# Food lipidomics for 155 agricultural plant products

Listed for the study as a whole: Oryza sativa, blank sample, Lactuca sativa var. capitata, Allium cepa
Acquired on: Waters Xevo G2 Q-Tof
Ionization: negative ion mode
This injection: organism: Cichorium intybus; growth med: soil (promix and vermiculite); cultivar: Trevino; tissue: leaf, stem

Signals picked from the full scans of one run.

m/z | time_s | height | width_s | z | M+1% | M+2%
824.610 | 335 | 1.8e2 | 6 | - | - | -
894.647 | 335 | 6.1e2 | 6 | - | - | -
696.465 | 336 | 4.3e2 | 4 | - | - | -
856.600 | 336 | 3.7e2 | 5 | - | - | -
829.604 | 336 | 3.4e2 | 3 | - | - | -
984.559 | 336 | 2.6e2 | 2 | - | - | -
182.833 | 336 | 1.9e2 | 5 | - | - | -
887.703 | 336 | 1.6e2 | 3 | - | - | -
704.602 | 337 | 5.8e2 | 4 | - | - | -
731.608 | 337 | 4.0e2 | 3 | - | - | -
828.604 | 337 | 3.2e2 | 4 | - | - | -
624.491 | 337 | 2.4e2 | 3 | - | - | -
549.486 | 337 | 3.4e2 | 11 | - | - | -
933.638 | 337 | 2.1e2 | 3 | - | - | -
672.466 | 338 | 5.1e2 | 11 | - | - | -
873.606 | 338 | 4.1e2 | 5 | - | - | -
668.627 | 338 | 3.4e2 | 5 | - | - | -
886.664 | 338 | 4.6e2 | 13 | - | - | -
898.645 | 338 | 3.5e2 | 5 | - | - | -
142.884 | 338 | 1.8e2 | 17 | - | - | -
810.596 | 339 | 4.6e2 | 8 | - | - | -
874.637 | 339 | 3.6e2 | 8 | - | - | -
187.941 | 339 | 3.6e2 | 9 | - | - | -
855.641 | 339 | 1.7e2 | 9 | - | - | -
768.634 | 340 | 5.1e2 | 8 | - | - | -
669.455 | 340 | 4.6e2 | 8 | - | - | -
821.634 | 340 | 2.1e2 | 4 | - | - | -
698.486 | 340 | 1.9e2 | 8 | - | - | -
800.571 | 340 | 1.8e2 | 8 | - | - | -
740.634 | 340 | 1.8e2 | 6 | - | - | -
858.476 | 342 | 3.1e2 | 6 | - | - | -
144.885 | 345 | 2.3e2 | 4 | - | - | -
573.487 | 346 | 6.5e2 | 4 | - | - | -
1030.676 | 346 | 6.2e2 | 6 | - | - | -
984.703 | 346 | 3.2e2 | 4 | - | - | -
1063.714 | 346 | 2.9e2 | 4 | 1 | 55 | -
1011.570 | 346 | 2.6e2 | 3 | - | - | -
938.552 | 346 | 7.3e2 | 3 | - | - | -
935.720 | 346 | 5.0e2 | 6 | - | - | -
1031.697 | 346 | 5.0e2 | 4 | - | - | -
